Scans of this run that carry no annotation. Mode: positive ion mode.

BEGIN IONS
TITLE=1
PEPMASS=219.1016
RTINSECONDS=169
137.0627 67
138.0574 31
139.0777 39
139.1081 32
141.0162 34
143.0775 31
144.0517 27
144.9790 29
145.0532 32
145.1035 31
156.0722 28
157.0622 27
165.1001 27
173.1136 30
175.0758 32
176.0793 28
183.1392 36
184.0712 36
189.0934 55
201.0886 52
202.1191 30
219.1029 100
END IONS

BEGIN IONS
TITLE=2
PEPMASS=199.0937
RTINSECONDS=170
95.0503 23
95.0872 23
107.0844 32
109.0995 17
115.0401 29
123.0757 26
143.0323 26
152.1140 34
153.1258 27
166.0799 44
181.0896 31
181.1324 27
182.1800 9
191.0928 25
199.0958 100
END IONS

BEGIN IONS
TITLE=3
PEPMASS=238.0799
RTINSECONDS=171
87.0009 62
88.0200 52
91.0523 100
105.0330 53
107.0870 62
117.0876 53
123.1309 48
137.1363 47
141.0989 64
150.1345 57
151.0364 53
151.0811 46
151.1251 53
158.0754 51
169.0413 69
179.1063 53
191.1451 56
193.1264 49
219.1014 99
219.1379 66
220.1101 60
224.9528 49
END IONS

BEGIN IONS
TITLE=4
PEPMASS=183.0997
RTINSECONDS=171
81.0735 36
95.0853 46
97.0670 40
97.9681 34
105.0677 44
112.9537 36
119.0815 36
121.1010 39
123.0427 33
123.0812 48
131.9894 41
137.0991 38
139.1111 47
149.0671 33
155.0680 40
155.1027 36
159.0642 40
159.9690 59
160.0744 49
162.0568 43
165.0899 53
183.1032 100
END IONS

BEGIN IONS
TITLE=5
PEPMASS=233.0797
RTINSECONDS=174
86.0983 25
132.0692 24
137.1315 12
146.0749 21
151.0720 25
151.0883 19
153.0889 21
156.1466 3
157.0796 19
157.1394 19
168.9229 22
169.0840 23
173.0783 28
191.0405 22
197.1195 20
213.0738 21
215.1275 11
215.1974 27
216.1609 24
217.1118 18
233.0812 100
END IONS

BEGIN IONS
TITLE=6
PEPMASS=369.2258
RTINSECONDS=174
93.0683 17
99.0413 15
101.0536 16
141.0940 20
151.1103 16
165.1384 17
182.0511 17
187.0989 15
191.1410 15
218.1232 28
239.0369 16
239.1538 18
260.9428 17
266.9078 16
272.1129 15
279.1429 15
290.0690 15
327.2230 17
336.2713 18
367.2076 41
367.2398 16
369.2240 100
END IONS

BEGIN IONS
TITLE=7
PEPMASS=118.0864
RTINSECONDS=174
100.0231 35
118.0850 100
END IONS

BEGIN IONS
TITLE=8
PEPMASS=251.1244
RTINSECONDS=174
118.0386 20
127.0797 15
137.0920 16
141.0917 16
150.0467 24
161.0989 19
170.0538 17
175.1335 19
181.1831 19
187.1152 20
206.0835 14
210.9925 21
215.1238 17
217.1265 16
222.1319 20
223.0959 15
233.0736 15
233.1097 19
235.1388 14
237.0066 20
246.0929 19
251.1266 100
END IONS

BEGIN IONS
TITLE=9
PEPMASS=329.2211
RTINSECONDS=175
111.0748 19
137.0578 29
155.1004 37
169.0916 18
175.1189 18
189.0728 21
195.0789 21
211.0838 25
213.0507 19
221.1553 19
227.1111 21
237.0905 25
238.0928 18
241.1224 23
268.0654 25
269.0199 22
287.1254 21
291.1952 18
294.1292 26
295.0846 19
312.1309 30
329.2169 100
END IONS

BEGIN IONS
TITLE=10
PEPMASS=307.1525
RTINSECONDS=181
95.0483 16
123.0822 17
123.1131 17
136.0627 16
143.1035 13
153.0224 12
160.1188 14
173.1287 12
179.1055 21
185.1163 14
207.0978 16
207.1436 15
209.0938 14
238.0819 13
241.1067 17
242.1481 16
258.0829 19
263.1084 16
277.1370 15
289.1960 18
305.1680 15
307.1558 100
END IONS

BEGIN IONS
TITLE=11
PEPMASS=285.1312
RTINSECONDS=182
100.0449 9
107.0452 12
141.0940 12
161.0938 9
171.0793 9
175.0729 10
195.1121 9
209.1116 13
210.0694 9
226.0421 9
237.0800 13
240.0984 9
247.2387 9
249.1931 9
251.1312 18
266.1775 10
267.1640 12
267.2001 16
269.1339 10
272.0606 10
283.1127 9
285.1304 100
END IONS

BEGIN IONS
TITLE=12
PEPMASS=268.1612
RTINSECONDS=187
85.0666 33
93.0703 35
95.0504 37
101.0257 34
107.0835 30
109.1002 30
115.0572 36
125.0987 42
131.0865 33
135.0467 33
149.0947 30
171.1052 29
175.0757 30
191.1049 35
209.1176 42
209.1572 30
231.1352 48
249.1444 34
251.1585 47
251.1818 34
252.1712 31
268.1648 100
END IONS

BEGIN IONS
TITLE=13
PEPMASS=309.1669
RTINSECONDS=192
84.9566 12
85.0336 13
123.0426 13
127.0752 9
151.0753 16
151.1128 10
151.1470 10
208.1750 11
209.1577 11
211.1658 11
217.0914 15
219.0201 10
231.1730 10
236.8231 12
263.1021 12
273.0881 10
275.0826 12
275.1584 11
291.1657 13
291.1929 10
307.1542 33
309.1675 100
END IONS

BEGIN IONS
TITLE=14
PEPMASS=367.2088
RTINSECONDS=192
121.0747 27
137.0990 31
151.1079 20
155.1026 19
165.0905 42
179.1153 23
181.0887 32
183.1042 22
207.1352 21
211.0938 53
211.2179 22
222.1557 28
240.0924 24
251.1301 19
263.0796 19
269.1340 19
284.0971 21
315.1882 24
321.1205 19
350.2036 33
365.1980 100
367.2121 98
END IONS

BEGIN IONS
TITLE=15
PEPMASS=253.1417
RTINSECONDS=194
95.0832 29
107.0452 25
109.0662 27
117.0703 24
120.0858 24
125.0574 36
145.0986 27
171.1340 21
175.0703 21
188.0327 26
191.1065 22
195.1010 20
200.0974 34
205.1257 26
207.1381 27
208.0975 23
211.0965 48
216.1404 24
222.1289 27
235.1677 24
237.1167 38
253.1379 100
END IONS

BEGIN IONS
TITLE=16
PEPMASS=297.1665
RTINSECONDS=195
95.0832 18
101.0216 19
107.0518 33
125.0956 18
133.0626 31
134.0689 25
137.0640 16
153.0938 19
162.1351 16
163.0781 15
191.0874 15
215.0021 15
235.1190 15
235.1738 19
245.0679 18
271.0484 15
279.1324 27
279.1407 22
279.1828 16
280.1269 15
287.2015 17
297.1689 100
END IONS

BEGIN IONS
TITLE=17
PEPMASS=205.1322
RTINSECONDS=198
116.8726 12
129.0573 20
142.0924 21
143.1055 42
144.1090 21
145.0987 19
149.1010 31
158.9764 15
164.0876 16
169.0909 17
171.1068 25
177.1281 18
185.0867 24
186.0454 13
187.0908 15
189.1128 38
190.0610 15
193.0517 19
196.0965 13
205.1327 100
END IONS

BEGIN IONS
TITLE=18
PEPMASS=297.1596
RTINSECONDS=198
85.0685 58
105.0330 61
107.0453 74
133.0627 69
143.0823 50
156.1119 64
191.1093 62
197.1558 57
207.1409 53
209.1227 48
219.1319 52
221.1435 48
223.1079 56
223.1376 60
235.1648 47
236.0833 52
237.0966 81
255.7221 52
261.1325 49
275.2576 57
279.1404 100
281.1362 57
END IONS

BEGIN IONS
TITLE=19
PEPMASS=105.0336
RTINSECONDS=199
77.0349 25
105.0334 100
END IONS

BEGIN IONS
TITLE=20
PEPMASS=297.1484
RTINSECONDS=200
95.0504 53
95.0833 52
99.0532 50
107.0487 85
107.0905 66
113.0644 47
123.0867 49
147.1124 49
149.0937 49
153.0952 54
156.1020 49
158.1079 49
163.0706 54
166.0748 52
172.0560 54
201.0887 53
218.1090 54
220.1395 55
242.9224 60
275.0826 68
279.1377 100
297.1447 54
END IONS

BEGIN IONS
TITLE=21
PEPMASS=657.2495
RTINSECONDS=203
140.0711 11
141.0563 11
153.0865 13
163.0427 11
167.0780 13
171.0587 11
180.0904 13
181.0489 100
182.0520 22
199.0594 24
202.1217 11
283.0828 11
295.2178 11
299.0558 15
311.1075 12
316.1667 12
325.0959 13
343.1028 47
355.1165 12
393.0700 13
409.1824 13
564.7158 12
END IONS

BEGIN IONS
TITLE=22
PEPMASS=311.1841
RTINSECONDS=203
98.0605 42
101.0576 40
119.0858 40
137.1339 48
151.0371 37
155.0704 52
167.0685 37
167.1088 38
171.1159 40
183.1015 43
194.9706 38
209.1183 39
231.0914 40
233.1523 38
238.9976 66
247.1326 38
293.1768 45
293.2128 48
298.1420 49
309.1855 47
309.2169 40
311.1803 100
END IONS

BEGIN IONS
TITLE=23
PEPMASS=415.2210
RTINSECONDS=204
99.0512 6
111.0496 7
124.1166 6
127.0772 6
165.1461 6
167.0665 11
191.1423 6
206.0751 7
207.0980 6
233.0793 100
234.0800 17
243.1362 6
244.1477 6
266.1777 5
273.1341 6
277.8094 6
288.1188 6
301.2255 6
353.2758 6
377.2002 6
379.2470 6
413.2378 9
END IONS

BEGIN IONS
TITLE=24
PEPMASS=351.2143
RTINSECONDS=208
90.9612 10
93.0646 9
109.0664 9
136.0884 11
159.1119 17
163.0859 11
168.0663 10
185.1166 13
191.1067 12
192.0890 9
193.1209 10
209.0797 9
219.0967 10
239.1509 11
291.2622 9
293.1392 11
307.0257 9
333.2019 19
334.2274 9
337.1726 10
349.1920 10
351.2131 100
END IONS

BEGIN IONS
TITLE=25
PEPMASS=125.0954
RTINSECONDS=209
97.0082 13
97.1049 32
125.0975 100
END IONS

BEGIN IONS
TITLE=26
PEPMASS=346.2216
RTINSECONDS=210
109.0663 34
125.0634 35
137.0580 35
143.1160 37
145.0986 36
155.1026 44
167.0343 34
183.0978 42
193.1732 44
210.0667 39
212.1463 36
219.1436 43
221.1198 38
259.1700 35
272.0837 34
275.1955 100
294.2076 42
295.2177 34
304.1203 47
310.1264 37
311.1882 34
346.2210 47
END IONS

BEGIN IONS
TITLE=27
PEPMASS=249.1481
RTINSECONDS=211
95.0988 21
111.0454 30
123.0845 28
125.0997 18
140.1440 22
155.1001 22
157.1045 19
169.1089 21
175.1335 20
177.1280 28
187.0962 27
188.0764 27
203.1036 19
209.0881 29
209.1571 21
215.1397 27
218.0854 19
219.0827 22
228.0862 26
231.1461 22
233.0750 30
249.1458 100
END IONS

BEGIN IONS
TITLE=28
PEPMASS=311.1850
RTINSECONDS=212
83.0508 79
117.0574 67
123.0889 69
124.9463 64
125.0574 64
126.1000 75
127.0775 64
133.1016 69
153.0956 93
163.1137 79
175.1098 73
187.1070 67
189.1275 84
193.0875 69
223.1256 69
236.1749 73
275.2045 100
276.1716 73
279.1795 65
281.0760 72
293.2134 71
295.1952 74
END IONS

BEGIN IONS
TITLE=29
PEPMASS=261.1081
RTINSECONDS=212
99.0413 58
101.0576 30
113.0593 55
123.0823 68
124.0834 23
125.0975 39
127.0752 50
135.1114 32
137.1246 33
149.0791 45
152.1139 33
161.1393 40
172.9881 30
189.0400 28
203.1064 34
207.1308 50
225.1136 52
227.1663 100
233.0438 53
241.0173 27
241.0815 66
243.1581 100
END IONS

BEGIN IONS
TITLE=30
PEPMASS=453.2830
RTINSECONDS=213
151.1104 19
171.0795 23
173.1581 19
215.1392 25
225.1123 22
240.1233 19
245.1466 19
257.0686 20
267.1581 20
285.0899 20
319.1039 23
328.1408 28
349.1591 19
361.2190 21
382.7066 21
404.2112 21
416.2278 21
436.9800 23
451.1858 21
451.2271 62
451.2615 52
453.2818 100
END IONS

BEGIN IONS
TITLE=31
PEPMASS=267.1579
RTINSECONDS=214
82.0015 25
109.0746 30
119.0490 21
119.0924 19
136.1232 24
139.0730 21
151.0762 20
152.0846 21
159.0818 27
161.1167 23
162.0568 20
171.1211 23
185.0814 20
191.0187 23
209.1193 21
214.1519 28
227.0597 21
233.0964 22
236.1201 20
249.1541 23
251.1239 23
267.1548 100
END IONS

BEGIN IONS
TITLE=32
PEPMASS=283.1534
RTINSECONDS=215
91.0542 45
107.0494 100
119.0815 52
141.0894 53
144.0661 41
171.0587 49
177.0832 44
187.1561 42
189.1358 40
192.1744 69
195.1373 42
210.0812 46
212.0798 52
239.1124 52
241.0947 42
247.1608 41
249.1745 57
261.0747 53
265.1431 66
267.1605 76
271.1141 56
281.1396 42
END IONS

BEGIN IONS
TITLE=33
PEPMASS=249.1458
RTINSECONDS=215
91.0542 23
109.0601 18
111.0434 24
137.0618 16
149.1351 16
156.0400 17
161.0966 15
162.1074 23
175.0731 18
179.0329 11
185.9208 15
191.1012 12
193.1430 16
196.1411 21
225.1078 13
227.0927 18
229.1103 27
231.1369 22
232.0990 22
233.1116 21
243.0898 13
249.1484 100
END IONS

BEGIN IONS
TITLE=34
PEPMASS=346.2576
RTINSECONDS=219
97.0277 17
109.0684 21
135.0814 22
139.1102 30
154.0896 22
155.1087 19
159.1268 18
160.0737 19
173.1136 18
186.1131 20
227.1675 18
230.1585 25
263.1634 18
279.1098 18
293.1379 18
310.1790 23
311.0514 21
311.1831 34
311.2934 24
328.2411 18
335.0949 20
346.2622 100
END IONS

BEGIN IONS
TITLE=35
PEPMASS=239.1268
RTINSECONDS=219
101.0257 29
105.0391 38
111.0434 51
122.0720 35
143.0822 30
149.0986 46
163.0756 100
164.0774 53
167.0703 30
176.0793 48
177.1228 43
193.0517 32
204.1788 35
205.0888 40
207.0779 36
211.0215 34
216.0820 44
221.1257 49
221.1494 71
223.1850 43
229.0921 39
239.1251 74
END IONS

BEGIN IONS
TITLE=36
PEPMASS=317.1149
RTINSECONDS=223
99.0413 36
107.0501 91
109.0683 44
109.9295 34
113.0994 35
120.0574 39
133.0740 35
140.0216 38
149.0617 51
166.1003 36
170.9935 53
173.0952 33
185.0412 37
231.0338 37
233.0840 38
251.0984 45
255.0293 34
283.1792 39
283.2264 39
287.0465 36
299.1531 37
317.1165 100
END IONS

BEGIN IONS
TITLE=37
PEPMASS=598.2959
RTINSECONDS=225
111.0768 6
118.9837 6
126.9452 9
167.0689 6
179.0670 6
184.0727 100
185.0773 10
209.0813 9
233.0457 6
267.1740 7
308.1723 7
309.1782 7
351.1265 7
363.1480 8
391.2152 6
419.2807 7
425.0932 6
441.1492 7
580.6998 7
595.3361 7
596.3408 7
598.2977 45
END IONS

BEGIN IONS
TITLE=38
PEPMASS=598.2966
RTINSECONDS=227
131.0522 21
161.0635 24
175.1386 22
181.0920 21
184.0719 100
186.0804 21
193.0882 23
209.1253 23
210.0665 26
211.1057 25
212.0940 24
227.1283 24
321.1593 21
331.1578 20
363.1859 22
415.9981 27
418.9876 21
484.1801 21
541.9938 23
549.2563 22
595.3090 27
596.3612 31
END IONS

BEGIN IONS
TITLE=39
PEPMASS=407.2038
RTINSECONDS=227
105.0695 24
121.0636 31
125.0951 20
153.0937 20
183.1157 30
203.0921 21
205.0886 22
217.0883 22
217.1387 23
218.1499 20
219.9446 23
231.1184 23
251.1258 51
289.0471 20
293.1317 24
319.1532 25
343.1521 21
374.1965 20
389.2015 20
391.2050 29
405.2292 24
407.2061 100
END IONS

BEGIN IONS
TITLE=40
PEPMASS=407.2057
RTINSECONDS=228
113.1079 32
125.0730 40
125.0963 32
129.0568 33
133.0993 31
149.0937 36
213.1145 32
219.1113 34
238.1496 30
250.1827 38
251.1259 70
251.1679 31
262.1807 31
275.9999 38
307.0220 40
335.1932 42
373.1837 42
373.2339 36
388.2684 33
405.1818 61
405.2830 31
407.2047 100
END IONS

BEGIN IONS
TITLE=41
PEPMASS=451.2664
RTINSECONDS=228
123.0845 19
124.0812 22
145.0508 23
151.1153 20
159.1006 20
175.1125 21
183.1069 20
209.1198 21
229.1613 21
233.1540 19
236.1077 21
251.1301 29
295.0846 20
365.1096 21
377.3353 27
415.2730 24
433.2547 20
435.2098 20
435.2818 30
436.2820 22
449.2475 49
451.2673 100
END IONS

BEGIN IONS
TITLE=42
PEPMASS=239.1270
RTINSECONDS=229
109.0621 33
151.0762 38
157.0996 27
160.0963 49
163.0737 100
177.1281 29
185.0678 10
192.1054 29
193.0517 39
193.1622 52
194.0944 64
198.0919 42
206.0722 50
215.1013 59
220.1365 60
221.1464 38
223.1524 38
234.0443 57
239.1253 83
END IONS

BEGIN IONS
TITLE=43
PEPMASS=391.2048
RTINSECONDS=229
97.1179 37
125.0975 32
149.0282 32
167.0703 30
185.0813 42
189.1128 35
227.1326 77
228.1153 31
231.1579 33
243.1547 32
245.1390 100
251.0608 30
253.1472 46
290.1808 38
291.2010 34
333.2525 35
339.2087 32
357.2005 41
373.1831 37
374.1852 37
389.2209 33
391.2078 38
END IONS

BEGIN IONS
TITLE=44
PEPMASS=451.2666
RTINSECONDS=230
125.0530 17
136.1185 19
207.1552 24
227.1266 37
245.1322 44
246.1431 20
249.0740 20
299.2140 19
303.9297 19
316.1419 19
335.1569 19
389.2170 21
413.2072 18
425.6841 19
431.2293 27
432.2335 30
433.2189 25
435.2032 19
435.2527 22
449.2220 39
449.2463 31
451.2644 100
END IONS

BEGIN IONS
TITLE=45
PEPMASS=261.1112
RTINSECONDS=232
125.0397 27
149.0954 26
154.1040 27
161.1369 23
169.0832 18
171.1003 17
175.0441 19
181.0281 18
181.1270 25
198.9940 25
203.1122 28
207.1387 49
209.1515 20
215.1217 16
218.0503 25
225.1197 20
225.1525 23
227.1316 19
243.1205 24
244.1322 16
245.0868 17
261.1137 100
END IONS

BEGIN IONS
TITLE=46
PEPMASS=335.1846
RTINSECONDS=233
107.0865 18
143.1109 15
151.0274 16
151.0787 16
168.0715 16
178.0873 14
183.1043 16
222.1411 14
235.1284 15
241.0855 19
252.1426 17
258.1089 17
289.1829 14
298.9254 16
300.1640 18
301.2154 14
311.8375 16
313.6657 13
315.1673 15
317.0335 14
333.1657 19
335.1823 100
END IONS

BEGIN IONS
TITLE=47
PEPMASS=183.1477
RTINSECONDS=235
84.9585 23
93.0722 24
97.1042 41
113.9638 31
115.0402 36
123.1176 33
131.9757 26
132.0739 18
136.0837 29
136.9525 22
139.1105 25
151.0689 34
156.1379 59
158.9715 23
159.0793 31
159.8500 22
159.9689 64
159.9958 29
161.0637 29
167.1063 33
183.1511 100
END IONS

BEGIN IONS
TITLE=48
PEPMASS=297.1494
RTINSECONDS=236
101.0596 13
127.0730 17
129.0866 14
138.0667 15
147.1389 14
159.1143 15
171.1185 16
177.1651 14
205.0888 20
210.1214 15
236.0777 16
237.0915 25
237.1842 14
238.1005 13
248.0898 14
250.0978 13
250.1985 14
259.0197 17
260.1728 14
264.1770 14
279.1384 27
297.1510 100
END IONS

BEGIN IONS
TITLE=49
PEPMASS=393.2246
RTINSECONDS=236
95.0523 38
135.1253 35
159.1231 39
165.0545 38
169.1017 39
205.1173 35
208.0833 36
227.1285 36
229.1644 36
234.0990 39
263.1796 39
289.1725 40
291.1128 34
311.2127 46
313.1234 40
350.2073 38
356.9996 39
357.2349 35
359.2131 35
375.2323 38
391.2059 50
393.2258 100
END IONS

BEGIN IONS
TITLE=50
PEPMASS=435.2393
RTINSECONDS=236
97.0646 37
109.0974 33
129.0889 30
134.0874 33
163.0807 32
176.1162 36
183.0800 46
191.1066 29
213.1155 33
216.9801 31
227.1285 41
243.1237 55
257.0717 33
259.1765 28
275.1419 30
399.2035 56
415.1718 32
417.2441 30
418.2194 36
418.2519 35
433.2239 74
435.2408 100
END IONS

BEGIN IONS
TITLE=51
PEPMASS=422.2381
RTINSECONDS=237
126.1055 45
127.1089 40
158.0903 45
175.0969 58
177.1095 40
180.9906 43
213.1377 41
217.1060 70
225.1435 56
227.1233 100
231.1238 77
243.1224 62
245.0843 45
245.1387 83
266.1225 42
314.6661 47
321.1784 39
331.8060 52
336.1912 43
385.2202 47
387.2042 50
403.2524 43
END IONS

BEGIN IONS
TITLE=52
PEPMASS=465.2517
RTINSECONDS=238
95.0872 41
101.0596 44
121.0659 42
126.0978 42
129.0934 43
147.1316 45
179.0647 44
187.1152 41
213.1145 43
227.1282 42
243.1268 44
261.1337 42
293.2162 46
351.1655 45
355.1727 45
409.2386 48
413.2192 44
431.2331 69
432.2263 50
445.2888 45
463.2343 100
465.2562 52
END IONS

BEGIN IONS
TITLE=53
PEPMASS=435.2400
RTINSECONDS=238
99.0413 23
111.0915 28
122.0764 21
139.1128 23
157.0846 22
163.1086 20
209.0795 20
213.1156 46
221.1257 19
231.1246 22
241.1347 19
245.1372 45
249.1085 23
324.2379 22
333.0456 30
343.1340 21
353.2234 20
399.2020 42
415.2568 20
417.2377 28
433.2301 38
435.2373 100
END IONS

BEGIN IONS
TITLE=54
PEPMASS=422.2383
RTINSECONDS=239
105.0676 27
119.0902 27
125.0975 46
140.1323 27
141.0894 39
169.0858 39
171.1159 25
175.1027 28
187.0963 41
213.1147 71
214.1141 31
224.9467 27
227.1255 63
231.1181 35
243.1237 40
245.1388 57
271.1337 28
359.2230 39
367.2576 26
387.2048 100
388.2026 26
404.2152 27
END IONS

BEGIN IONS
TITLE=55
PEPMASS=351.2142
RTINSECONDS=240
99.0493 17
115.0742 15
128.0160 17
135.0837 19
151.1129 16
153.0865 15
164.1004 15
173.1241 15
187.1126 16
188.1119 17
221.0874 15
233.0873 21
236.1731 17
270.1264 17
291.1468 16
315.1142 16
324.6857 18
327.1476 16
335.1972 17
337.1725 18
349.1961 21
351.2127 100
END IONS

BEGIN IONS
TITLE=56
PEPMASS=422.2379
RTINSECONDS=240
122.0611 47
123.0859 57
135.0005 52
171.1007 62
199.0994 71
200.0976 51
213.1081 84
217.1449 50
218.1110 48
225.1227 56
227.1277 64
235.1069 53
240.1109 60
243.1231 68
245.1371 58
267.0379 47
277.1439 48
296.1784 64
385.2198 83
387.2047 100
411.6956 60
422.2320 53
END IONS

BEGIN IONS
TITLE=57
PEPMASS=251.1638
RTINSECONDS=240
107.0432 40
133.0994 25
135.0860 35
143.0846 41
153.1308 29
169.1240 46
174.9994 36
179.1020 41
187.1452 25
189.0838 8
193.0324 33
193.0821 31
216.1055 25
217.1266 39
223.0633 34
225.1048 32
232.1352 21
233.1585 29
234.1721 10
235.1283 30
241.1193 21
251.1615 100
END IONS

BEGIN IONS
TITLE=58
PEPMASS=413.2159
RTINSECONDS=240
119.0815 12
121.1040 12
123.0404 11
135.0768 11
151.0127 11
151.0420 11
165.0859 12
171.1237 12
192.0835 11
197.0759 19
209.1083 14
211.1407 11
222.1054 11
329.1643 11
366.2844 12
370.1104 12
381.1953 11
381.2651 21
397.2369 12
410.1200 11
411.2701 16
413.2138 100
END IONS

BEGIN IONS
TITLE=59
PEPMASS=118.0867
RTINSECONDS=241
117.6907 45
118.0873 100
END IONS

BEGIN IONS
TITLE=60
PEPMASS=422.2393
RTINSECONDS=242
149.1082 34
150.1344 35
172.1419 35
173.0927 38
199.0963 58
205.0859 37
209.0795 34
211.0994 40
217.1057 51
217.1482 34
218.1383 41
218.1588 36
227.1299 48
243.1261 51
251.1205 36
269.1698 60
333.0963 49
348.9806 35
353.2084 37
369.1815 36
385.2232 100
387.2054 65
END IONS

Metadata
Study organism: Homo sapiens
Mass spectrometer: maXis
Preparation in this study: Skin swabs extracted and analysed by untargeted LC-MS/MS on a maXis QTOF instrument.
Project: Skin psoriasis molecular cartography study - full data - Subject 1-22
